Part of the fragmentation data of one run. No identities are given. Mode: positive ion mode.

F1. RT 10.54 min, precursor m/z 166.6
93.7 0.13, 104.5 0.41, 105.1 0.15, 106.6 0.27, 109.0 0.17, 119.8 0.30, 120.5 0.17, 122.8 0.10, 134.8 0.23, 136.9 0.08, 138.9 0.31, 148.5 0.50, 152.5 1.00, 162.5 0.05, 165.1 0.13, 167.0 0.42

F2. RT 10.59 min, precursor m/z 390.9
112.6 0.04, 148.9 1.00, 166.7 0.55, 260.3 0.23, 278.7 0.84

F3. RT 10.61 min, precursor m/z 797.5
390.2 0.17, 596.2 0.15, 676.1 0.46, 681.9 0.07, 743.7 0.21, 780.3 0.33, 797.2 1.00

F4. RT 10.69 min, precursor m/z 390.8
112.5 0.03, 148.9 1.00, 166.7 0.43, 260.4 0.11, 278.7 0.52

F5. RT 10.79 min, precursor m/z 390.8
112.6 0.05, 148.9 1.00, 166.7 0.53, 259.6 0.04, 260.5 0.17, 278.7 0.68

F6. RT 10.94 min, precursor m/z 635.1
272.7 0.13, 314.3 0.10, 419.0 0.08, 487.7 0.48, 617.1 1.00, 635.2 0.05

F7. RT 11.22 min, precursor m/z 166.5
94.2 0.17, 104.6 0.31, 106.8 0.11, 108.5 0.13, 119.5 0.16, 120.7 0.39, 122.8 0.05, 133.6 0.13, 134.6 1.00, 138.8 0.23, 148.9 0.71, 152.5 0.23, 162.8 0.07

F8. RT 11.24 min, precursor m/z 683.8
224.5 0.04, 237.2 0.17, 255.0 0.05, 266.6 0.08, 296.5 0.06, 298.5 0.09, 354.7 0.24, 358.3 1.00, 372.3 0.04, 418.3 0.30, 428.8 0.95, 444.8 0.06, 638.5 0.09, 683.5 0.13

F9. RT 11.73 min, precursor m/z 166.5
84.6 0.11, 104.7 0.06, 120.8 0.12, 124.7 0.18, 133.4 0.10, 137.7 0.05, 147.7 0.11, 148.8 1.00, 149.7 0.11, 152.6 0.41, 166.8 0.09

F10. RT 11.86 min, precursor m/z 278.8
100.8 0.08, 148.3 0.04, 149.0 0.85, 166.6 0.12, 203.9 0.26, 204.6 1.00, 218.1 0.05, 222.7 0.16, 248.8 0.06, 260.4 0.05, 264.3 0.08, 278.9 0.11

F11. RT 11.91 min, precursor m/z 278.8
148.8 0.81, 166.6 0.13, 202.9 0.09, 203.5 0.05, 204.4 1.00, 222.2 0.19, 222.8 0.03, 242.6 0.10, 250.2 0.15, 260.5 0.12

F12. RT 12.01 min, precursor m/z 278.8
148.8 0.67, 166.6 0.07, 203.7 0.19, 204.5 1.00, 222.8 0.08, 249.9 0.05, 264.8 0.06

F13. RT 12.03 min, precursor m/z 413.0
146.7 0.01, 170.8 0.01, 260.4 0.01, 301.1 0.07, 301.9 0.01, 325.9 0.01, 393.7 0.02, 395.0 0.02, 404.0 0.07, 404.9 0.03, 413.0 1.00

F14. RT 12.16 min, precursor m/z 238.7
130.7 0.07, 162.7 1.00, 191.6 0.05, 192.7 0.03, 220.6 0.26, 221.4 0.12, 238.9 0.13

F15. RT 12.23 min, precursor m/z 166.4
92.8 0.14, 104.5 0.46, 110.5 0.10, 119.4 0.08, 124.7 0.10, 134.4 0.77, 138.6 0.06, 148.6 0.20, 152.6 1.00

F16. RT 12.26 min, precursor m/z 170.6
80.6 0.17, 97.5 0.17, 110.3 0.15, 124.3 0.11, 125.9 0.04, 151.7 0.18, 152.9 1.00, 156.5 0.05, 170.7 0.15

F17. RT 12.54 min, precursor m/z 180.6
68.8 0.14, 104.7 0.10, 118.0 0.03, 122.8 0.29, 134.7 0.05, 138.7 0.08, 144.9 0.08, 148.6 0.23, 154.4 0.13, 161.8 0.06, 162.8 1.00, 180.6 0.06

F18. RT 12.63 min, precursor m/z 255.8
219.5 0.05, 236.8 0.13, 237.9 0.10, 238.7 1.00

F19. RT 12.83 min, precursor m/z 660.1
592.5 0.48, 610.6 0.83, 628.1 1.00

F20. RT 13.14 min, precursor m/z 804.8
244.8 0.11, 413.0 0.49, 414.0 1.00, 533.0 0.25, 712.8 0.07, 738.2 0.05, 769.2 0.06

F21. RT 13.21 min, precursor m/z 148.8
44.6 0.06, 85.0 0.07, 104.8 0.03, 116.5 1.00, 130.5 0.17, 134.5 0.45, 149.0 0.44

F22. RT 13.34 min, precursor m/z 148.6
89.8 0.10, 116.6 1.00, 121.4 0.09, 132.9 0.05, 134.1 0.10, 148.8 0.30

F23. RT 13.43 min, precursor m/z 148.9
84.7 0.07, 98.5 0.06, 116.5 0.60, 121.8 0.09, 129.5 0.09, 133.5 0.03, 134.5 0.22, 148.9 1.00

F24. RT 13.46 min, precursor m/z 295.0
119.0 0.06, 135.1 0.04, 144.8 0.04, 152.6 0.03, 168.9 0.05, 178.7 0.06, 216.9 0.05, 223.3 0.08, 232.8 0.04, 259.1 0.04, 276.9 1.00, 280.4 0.10, 287.3 0.14, 294.9 0.36

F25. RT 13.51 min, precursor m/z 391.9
112.6 0.05, 148.9 0.93, 166.7 0.59, 180.1 0.04, 259.4 0.06, 260.5 0.32, 277.6 0.05, 278.7 1.00, 279.8 0.04

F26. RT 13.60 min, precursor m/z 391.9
112.6 0.04, 148.9 1.00, 149.9 0.04, 166.7 0.52, 180.7 0.04, 260.3 0.29, 277.7 0.05, 278.7 0.99, 279.7 0.03

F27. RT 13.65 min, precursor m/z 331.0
182.6 0.07, 184.8 0.11, 202.5 0.15, 210.7 0.07, 228.7 0.06, 245.0 0.03, 277.0 0.04, 294.8 1.00, 312.8 0.53, 321.9 0.08

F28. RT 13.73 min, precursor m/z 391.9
112.6 0.04, 148.9 1.00, 166.7 0.46, 259.2 0.04, 260.3 0.31, 278.6 0.91

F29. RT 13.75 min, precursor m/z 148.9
72.8 0.06, 116.5 1.00, 120.9 0.16, 134.7 0.13, 148.7 0.39

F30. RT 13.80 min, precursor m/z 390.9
112.5 0.04, 148.9 1.00, 162.9 0.03, 166.7 0.51, 260.4 0.12, 278.0 0.04, 278.7 0.61

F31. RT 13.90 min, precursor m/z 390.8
148.9 1.00, 166.7 0.51, 260.4 0.13, 278.6 0.79

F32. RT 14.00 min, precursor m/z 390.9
112.5 0.03, 148.9 1.00, 162.9 0.03, 166.7 0.46, 180.6 0.04, 260.3 0.10, 278.6 0.66

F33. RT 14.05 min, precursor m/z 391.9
112.6 0.05, 148.3 0.04, 148.9 1.00, 166.0 0.04, 166.7 0.38, 180.5 0.04, 259.7 0.08, 260.5 0.31, 278.1 0.06, 278.7 0.96

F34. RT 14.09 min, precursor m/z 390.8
112.4 0.04, 148.9 1.00, 166.7 0.47, 180.7 0.05, 260.4 0.16, 278.6 0.76

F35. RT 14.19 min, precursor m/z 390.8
148.9 1.00, 166.7 0.51, 259.8 0.04, 260.5 0.07, 278.7 0.62

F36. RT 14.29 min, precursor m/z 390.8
112.6 0.06, 148.9 1.00, 166.7 0.48, 180.7 0.05, 260.3 0.17, 278.6 0.78

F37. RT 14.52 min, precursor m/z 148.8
72.8 0.05, 84.7 0.07, 116.6 0.97, 118.8 0.05, 120.6 0.06, 134.4 0.24, 148.8 1.00

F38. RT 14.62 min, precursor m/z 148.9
101.4 0.06, 116.5 1.00, 129.9 0.10, 133.6 0.06, 134.4 0.22, 148.9 0.66

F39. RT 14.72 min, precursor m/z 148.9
72.5 0.08, 84.6 0.41, 101.9 0.07, 116.5 1.00, 130.6 0.46, 134.2 0.61, 148.9 0.99

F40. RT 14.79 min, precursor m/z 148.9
73.7 0.04, 84.5 0.04, 105.1 0.04, 106.9 0.07, 116.5 0.85, 129.8 0.03, 130.8 0.14, 133.5 0.05, 134.5 0.26, 148.9 1.00

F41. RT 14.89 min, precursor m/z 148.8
84.7 0.13, 102.6 0.12, 116.6 0.94, 120.7 0.04, 129.6 0.07, 130.7 0.23, 134.3 0.65, 136.9 0.05, 148.7 1.00

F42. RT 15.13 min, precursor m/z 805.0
375.2 0.04, 413.0 1.00, 414.0 0.77, 762.5 0.08, 787.7 0.04

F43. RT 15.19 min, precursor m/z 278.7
148.8 0.78, 166.7 0.03, 180.6 0.04, 203.0 0.09, 203.8 0.13, 204.5 1.00, 222.6 0.05, 232.5 0.06

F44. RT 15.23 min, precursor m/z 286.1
84.6 0.05, 181.8 0.03, 200.9 0.05, 222.3 0.03, 240.8 0.03, 250.1 0.05, 255.5 0.09, 258.0 0.04, 267.8 0.10, 268.7 0.25, 274.6 0.11, 286.0 1.00

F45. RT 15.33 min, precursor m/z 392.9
112.0 0.05, 148.9 0.97, 149.8 0.48, 162.9 0.04, 166.7 0.64, 167.7 0.14, 168.7 0.04, 180.4 0.10, 259.7 0.05, 260.7 0.17, 261.5 0.21, 262.6 0.03, 278.6 0.52, 279.7 1.00, 280.7 0.07

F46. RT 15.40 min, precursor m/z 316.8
110.8 0.08, 126.4 0.06, 146.9 0.08, 162.2 0.15, 170.8 0.18, 190.1 0.11, 191.7 0.34, 203.6 0.23, 205.0 0.35, 211.1 0.08, 222.6 0.15, 236.4 0.16, 240.0 0.10, 268.2 0.19, 280.7 0.75, 298.6 1.00, 306.9 0.45, 308.6 0.18, 312.5 0.15, 313.1 0.20

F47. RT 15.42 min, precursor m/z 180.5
104.7 0.15, 133.7 0.25, 134.7 0.04, 148.8 0.20, 152.8 0.06, 162.6 1.00

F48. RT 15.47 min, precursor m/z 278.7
148.8 0.62, 166.5 0.09, 180.8 0.08, 202.5 0.04, 203.8 0.14, 204.5 1.00, 232.7 0.06, 264.1 0.03

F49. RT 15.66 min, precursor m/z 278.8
148.8 0.34, 166.6 0.12, 203.0 0.04, 203.9 0.05, 204.5 1.00, 222.7 0.07

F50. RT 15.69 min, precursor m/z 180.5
98.5 0.07, 104.9 0.09, 111.1 0.04, 120.8 0.15, 122.6 0.03, 136.3 0.04, 147.6 0.04, 148.8 0.08, 162.7 1.00, 165.6 0.22

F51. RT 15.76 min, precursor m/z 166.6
106.8 0.24, 122.9 0.36, 133.3 0.54, 134.5 0.41, 148.8 1.00, 151.7 0.68, 152.6 0.46

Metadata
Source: Pseudomonas aeruginosa
Instrument: LCQ Advantage
Run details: treatment: untreated; strain: PA14
Project: Biofilm inhibitor taurolithocholic acid alters colony morphology, specialized metabolism, and virulence of Pseudomonas aeruginosa
Repository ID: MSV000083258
